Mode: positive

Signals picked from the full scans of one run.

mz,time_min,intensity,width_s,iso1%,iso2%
556.462,17.62,1.4e2,3,-,-
415.299,17.62,1.1e2,8,-,-
567.563,17.62,9.5e1,8,-,-
413.282,17.62,6.9e1,4,-,-
542.558,17.62,4.6e1,5,-,-
688.663,17.63,8.6e1,5,-,-
619.459,17.63,8.6e1,7,-,-
500.405,17.63,6.5e1,4,-,-
426.382,17.63,6.3e1,5,-,-
472.367,17.63,6.2e1,6,-,-
659.624,17.63,5.6e1,6,-,-
456.443,17.63,5.4e1,7,-,-
789.620,17.63,5.2e1,7,-,-
559.464,17.64,1.4e2,5,-,-
626.544,17.64,1.1e2,6,-,-
514.429,17.64,9.6e1,5,-,-
420.341,17.64,9.4e1,27,-,-
672.636,17.64,9.4e1,12,-,-
446.336,17.64,8.5e1,13,-,-
625.513,17.64,8.2e1,4,-,-
519.449,17.65,1.4e2,2,-,-
504.432,17.65,1.2e2,12,-,-
533.367,17.65,1.1e2,9,-,-
569.467,17.65,9.8e1,5,-,-
609.616,17.65,9.2e1,4,-,-
448.379,17.65,9.1e1,7,-,-
645.493,17.65,8.0e1,5,-,-
686.196,17.65,6.9e1,4,-,-
745.598,17.65,6.7e1,12,-,-
532.370,17.65,6.1e1,5,-,-
418.321,17.65,5.7e1,7,-,-
373.232,17.65,4.7e1,5,-,-
574.522,17.66,1.5e2,7,-,-
483.375,17.66,1.1e2,7,-,-
705.532,17.66,9.0e1,6,-,-
692.679,17.66,7.3e1,4,-,-
722.576,17.66,7.0e1,4,-,-
699.223,17.66,6.2e1,8,-,-
514.530,17.66,5.1e1,3,-,-
484.492,17.66,5.0e1,4,-,-
358.265,17.66,4.2e1,6,-,-
366.317,17.66,1.4e2,11,-,-
429.316,17.66,1.4e2,25,-,-
478.424,17.66,1.3e2,10,-,-
624.627,17.66,1.3e2,8,-,-
448.372,17.66,8.6e1,6,-,-
611.512,17.66,8.5e1,3,-,-
691.516,17.66,6.5e1,3,-,-
597.615,17.66,5.0e1,6,-,-
582.588,17.67,1.6e2,25,-,-
646.618,17.67,1.5e2,4,-,-
532.473,17.67,1.2e2,6,-,-
450.389,17.67,1.2e2,19,-,-
670.583,17.67,1.1e2,5,-,-
541.441,17.67,1.1e2,9,-,-
511.490,17.67,8.7e1,3,-,-
383.330,17.67,8.6e1,20,-,-
760.598,17.67,6.9e1,5,-,-
322.296,17.67,6.2e1,9,-,-
412.372,17.67,4.9e1,10,-,-
416.309,17.67,4.4e1,4,-,-
577.532,17.68,1.5e2,10,-,-
593.568,17.68,1.4e2,12,-,-
466.421,17.68,1.4e2,13,-,-
733.559,17.68,6.5e1,3,-,-
406.327,17.68,6.0e1,14,-,-
528.545,17.68,4.7e1,4,-,-
496.452,17.69,1.5e2,4,-,-
507.449,17.69,1.5e2,11,-,-
421.348,17.69,1.5e2,18,-,-
656.569,17.69,1.5e2,8,-,-
493.438,17.69,1.3e2,26,-,-
650.646,17.69,1.3e2,6,-,-
633.600,17.69,1.2e2,13,-,-
393.319,17.69,1.1e2,4,-,-
623.630,17.69,9.2e1,5,-,-
669.572,17.69,8.9e1,3,-,-
379.299,17.69,8.7e1,6,-,-
708.519,17.69,8.3e1,6,-,-
444.337,17.69,5.9e1,7,-,-
499.401,17.70,1.6e2,22,-,-
501.402,17.70,1.4e2,20,-,-
438.379,17.70,1.3e2,5,-,-
544.467,17.70,1.1e2,12,-,-
726.631,17.70,8.7e1,9,-,-
623.507,17.70,8.3e1,6,-,-
760.216,17.70,6.1e1,9,-,-
435.361,17.71,1.4e2,9,-,-
494.447,17.71,1.4e2,14,-,-
464.401,17.71,1.3e2,6,-,-
480.434,17.71,1.3e2,15,-,-
596.504,17.71,1.2e2,5,-,-
502.416,17.71,9.5e1,13,-,-
533.374,17.71,9.4e1,4,-,-
437.381,17.72,1.5e2,12,-,-
540.541,17.72,1.5e2,30,-,-
543.443,17.72,1.4e2,18,-,-
565.533,17.72,1.3e2,5,-,-
603.545,17.72,1.3e2,9,-,-
411.356,17.72,1.2e2,27,-,-
555.459,17.72,1.0e2,5,-,-
647.619,17.72,9.1e1,7,-,-
448.367,17.72,9.0e1,4,-,-
746.571,17.72,8.8e1,14,-,-
692.693,17.72,8.6e1,8,-,-
666.676,17.72,8.0e1,10,-,-
381.322,17.72,7.5e1,15,-,-
215.127,17.72,5.3e1,5,-,-
527.542,17.72,4.8e1,2,-,-
560.498,17.72,1.6e2,6,-,-
395.333,17.72,1.4e2,42,-,-
656.577,17.72,1.4e2,6,-,-
479.422,17.72,1.4e2,9,-,-
558.484,17.72,1.2e2,3,-,-
684.598,17.72,1.2e2,8,-,-
660.638,17.72,1.2e2,10,60,-
583.470,17.72,1.2e2,18,-,-
393.314,17.72,1.2e2,4,-,-
488.402,17.72,1.1e2,9,-,-
663.475,17.72,9.4e1,9,-,-
516.435,17.72,9.4e1,10,-,-
688.661,17.72,9.2e1,4,-,-
481.345,17.72,6.9e1,4,-,-
744.582,17.72,6.8e1,10,-,-
426.391,17.72,6.3e1,5,-,-
756.605,17.72,5.3e1,4,-,-
402.296,17.72,5.2e1,7,-,-
512.411,17.73,1.4e2,6,-,-
596.610,17.73,1.4e2,5,-,-
409.348,17.73,1.4e2,6,-,-
273.165,17.73,1.3e2,8,-,-
476.403,17.73,1.3e2,8,-,-
438.382,17.73,1.3e2,5,-,-
619.587,17.73,1.3e2,10,-,-
462.388,17.73,1.2e2,11,-,-
481.439,17.73,1.0e2,7,-,-
630.486,17.73,7.5e1,6,-,-
704.694,17.73,7.0e1,7,-,-
541.553,17.73,6.2e1,4,-,-
584.608,17.73,5.7e1,6,-,-
336.297,17.73,5.0e1,5,-,-
369.308,17.73,5.0e1,5,-,-
568.574,17.74,1.5e2,15,-,-
662.648,17.74,1.5e2,7,-,-
505.438,17.74,1.4e2,11,-,-
424.361,17.74,1.4e2,5,-,-
702.544,17.74,1.2e2,6,-,-
624.638,17.74,1.2e2,5,-,-
393.320,17.74,1.1e2,3,-,-
335.277,17.74,1.1e2,10,-,-
674.654,17.74,1.1e2,22,-,-
380.325,17.74,1.0e2,15,-,-
671.572,17.74,9.7e1,6,-,-
512.519,17.74,8.2e1,5,-,-
728.594,17.74,7.8e1,4,-,-
413.372,17.74,6.7e1,6,-,-
742.603,17.74,6.4e1,4,-,-
689.529,17.74,6.1e1,4,-,-
749.553,17.74,5.2e1,5,-,-
648.635,17.75,1.6e2,8,-,-
560.507,17.75,1.6e2,8,-,-
542.438,17.75,1.5e2,11,-,-
503.419,17.75,1.5e2,9,-,-
650.655,17.75,1.5e2,4,-,-
641.543,17.75,1.5e2,5,-,-
506.451,17.75,1.4e2,23,-,-
417.315,17.75,1.4e2,11,-,-
658.512,17.75,1.4e2,8,57,-
612.522,17.75,1.3e2,5,-,-
405.316,17.75,1.2e2,10,-,-
613.518,17.75,1.2e2,15,-,-
544.462,17.75,1.2e2,5,-,-
530.449,17.75,1.2e2,3,-,-
515.416,17.75,1.2e2,3,-,-
474.380,17.75,1.2e2,5,-,-
596.493,17.75,1.1e2,3,-,-
497.385,17.75,1.1e2,5,-,-
467.425,17.75,1.1e2,19,-,-
217.105,17.75,1.1e2,41,-,-
415.297,17.75,9.9e1,5,-,-
436.373,17.75,9.7e1,8,-,-
658.624,17.75,9.7e1,6,-,-
582.468,17.75,8.5e1,9,-,-
446.342,17.75,8.2e1,5,-,-
403.302,17.75,7.0e1,14,-,-
644.502,17.75,6.8e1,3,-,-
706.712,17.75,6.2e1,7,-,-
215.125,17.75,5.6e1,21,-,-
904.722,17.75,5.3e1,5,-,-
611.184,17.75,5.0e1,9,-,-
743.583,17.75,4.7e1,5,-,-
509.463,17.76,1.5e2,5,-,-
491.425,17.76,1.5e2,15,-,-
452.400,17.76,1.5e2,15,-,-
588.537,17.76,1.4e2,3,-,-
397.346,17.76,1.4e2,10,-,-
533.471,17.76,1.2e2,6,-,-
593.577,17.76,1.2e2,8,-,-
638.648,17.76,1.1e2,13,-,-
635.619,17.76,1.1e2,13,-,-
422.358,17.76,1.0e2,6,-,-
498.502,17.76,9.0e1,11,-,-
717.554,17.76,5.9e1,3,-,-
790.593,17.76,5.8e1,3,-,-
570.605,17.76,4.6e1,3,-,-
453.406,17.77,1.6e2,45,-,-
556.458,17.77,1.5e2,6,-,-
423.354,17.77,1.5e2,5,-,-
431.332,17.77,1.5e2,24,-,-
700.533,17.77,1.4e2,2,-,-
579.557,17.77,1.4e2,6,-,-
526.526,17.77,1.2e2,13,-,-
559.491,17.77,1.1e2,4,-,-
581.576,17.77,1.1e2,9,-,-
712.622,17.77,1.1e2,6,-,-
569.469,17.77,9.9e1,4,-,-
540.443,17.77,9.2e1,4,-,-
616.458,17.77,8.6e1,6,-,-
394.341,17.77,8.6e1,3,-,-
460.367,17.77,8.3e1,23,-,-
322.291,17.77,8.1e1,9,-,-
427.391,17.77,7.2e1,5,-,-
700.670,17.77,6.7e1,3,-,-
368.304,17.77,6.5e1,6,-,-
336.292,17.77,5.5e1,2,-,-
639.666,17.77,5.3e1,14,-,-
354.284,17.77,4.8e1,10,-,-
430.318,17.77,4.4e1,6,-,-
443.335,17.77,1.5e2,46,-,-
439.395,17.77,1.5e2,12,-,-
546.489,17.77,1.5e2,8,-,-
599.504,17.77,1.4e2,10,-,-
607.593,17.77,1.4e2,6,-,-
545.463,17.77,1.3e2,4,-,-
616.582,17.77,1.1e2,5,-,-
490.418,17.77,1.1e2,5,-,-
657.562,17.77,1.0e2,3,-,-
408.346,17.77,1.0e2,13,-,-
500.411,17.77,9.5e1,6,-,-
380.327,17.77,8.3e1,3,-,-
569.586,17.77,6.0e1,4,-,-
367.319,17.77,5.7e1,4,-,-
557.455,17.78,1.5e2,4,-,-
517.431,17.78,1.5e2,13,-,-
549.509,17.78,1.5e2,4,-,-
424.365,17.78,1.4e2,10,-,-
527.427,17.78,1.3e2,5,-,-
501.410,17.78,1.3e2,12,-,-
565.539,17.78,1.3e2,5,-,-
537.508,17.78,1.2e2,3,-,-
472.372,17.78,6.9e1,4,-,-
663.661,17.78,6.5e1,3,-,-
667.565,17.78,6.4e1,3,-,-
772.605,17.78,5.1e1,5,-,-
536.172,17.78,4.3e1,5,-,-
525.853,17.79,1.1e2,5,-,-
504.832,17.80,9.6e1,6,-,-
523.855,17.80,8.5e1,15,-,-
114.018,17.81,1.5e2,2,-,-
112.520,17.81,1.3e2,2,-,-
463.803,17.83,7.3e1,3,-,-
111.986,17.84,9.5e1,3,-,-
148.935,17.84,7.2e1,4,-,-
170.965,17.85,6.0e1,4,-,-
189.961,17.85,4.6e1,3,-,-
241.884,17.87,1.4e2,5,-,-
158.003,17.87,1.3e2,13,-,-
300.892,17.87,1.2e2,5,-,-
156.971,17.87,8.8e1,11,-,-
293.855,17.87,8.8e1,5,-,-
140.958,17.87,5.8e1,16,-,-
102.016,17.87,5.4e1,3,-,-
112.960,17.87,5.3e1,17,-,-
242.889,17.87,4.8e1,7,-,-
121.959,17.88,1.6e2,9,13,-
300.897,17.88,1.2e2,9,-,-
277.861,17.88,8.0e1,8,-,-
126.967,17.88,5.7e1,5,-,-
153.000,17.88,5.0e1,5,-,-
285.856,17.88,1.6e2,8,-,-
130.009,17.88,9.5e1,11,-,-
125.959,17.88,8.8e1,6,-,-
163.994,17.88,5.5e1,9,-,-
404.786,17.88,4.4e1,4,-,-
297.880,17.89,1.4e2,12,-,-
184.985,17.89,9.2e1,8,-,-
330.877,17.89,5.8e1,5,-,-
398.762,17.89,5.0e1,2,-,-
123.957,17.90,8.9e1,8,-,-
326.882,17.90,5.0e1,5,-,-
200.998,17.90,4.8e1,4,-,-
371.792,17.90,4.7e1,9,-,-
256.851,17.90,4.4e1,4,-,-
169.979,17.91,1.1e2,14,-,-
155.987,17.92,6.5e1,7,-,-
152.958,17.92,5.8e1,4,-,-
138.996,17.92,5.0e1,9,-,-
124.958,17.92,4.3e1,12,-,-
406.783,17.92,4.2e1,7,-,-
110.521,17.93,7.7e1,12,-,-
263.867,17.93,6.0e1,8,-,-
408.786,17.94,1.1e2,8,-,-
147.969,17.94,9.3e1,13,-,-
453.781,17.94,6.8e1,12,-,-
114.968,17.94,1.2e2,22,-,-
296.873,17.94,4.9e1,4,-,-
254.859,17.96,1.1e2,10,-,-
275.885,17.96,9.3e1,7,-,-
480.711,17.96,5.9e1,4,-,-
304.890,17.97,8.5e1,10,-,-
305.886,17.97,5.3e1,6,-,-
288.886,17.97,4.4e1,6,-,-
153.002,17.97,4.2e1,8,-,-
125.963,17.98,5.9e1,8,-,-
247.945,17.99,6.7e1,7,-,-
146.975,17.99,4.6e1,5,-,-
200.994,17.99,4.3e1,6,-,-
404.803,17.99,4.3e1,7,-,-
159.969,18.01,1.5e2,19,-,-
139.965,18.01,1.3e2,22,-,-
277.865,18.01,6.2e1,6,-,-
480.718,18.01,5.7e1,3,-,-
183.986,18.01,5.7e1,8,-,-
102.014,18.01,5.0e1,17,-,-
363.790,18.02,1.3e2,14,-,-
275.889,18.02,8.6e1,7,-,-
263.871,18.02,5.3e1,5,-,-
142.964,18.03,1.3e2,20,-,-
408.782,18.03,1.0e2,3,-,-
303.886,18.03,9.3e1,6,-,-
285.886,18.04,6.2e1,5,-,-
305.894,18.05,4.3e1,6,-,-
276.895,18.06,5.9e1,17,-,-
263.865,18.06,5.8e1,9,-,-
156.970,18.09,5.6e1,4,-,-
453.768,18.09,5.3e1,3,-,-
299.888,18.10,6.1e1,4,-,-
143.961,18.10,6.3e1,48,-,-
244.870,18.10,5.1e1,15,-,-
145.935,18.11,4.6e1,3,-,-
142.961,18.14,8.7e1,21,-,-
263.862,18.17,4.8e1,4,-,-
145.931,18.24,4.5e1,5,-,-
246.863,18.35,7.8e1,11,-,-
158.004,18.38,4.9e1,8,-,-
158.004,18.50,4.3e1,6,-,-
117.936,18.70,5.2e1,17,-,-
145.931,18.71,5.8e1,20,-,-
143.958,18.73,4.9e1,6,-,-
145.935,18.84,5.6e1,5,-,-
130.966,18.87,5.3e1,21,-,-
145.932,18.98,6.2e1,24,-,-
143.960,19.01,4.9e1,25,-,-
130.967,19.06,5.4e1,11,15,-
128.948,19.08,4.5e1,3,-,-
146.938,19.29,4.8e1,41,-,-
145.929,19.36,5.3e1,3,-,-
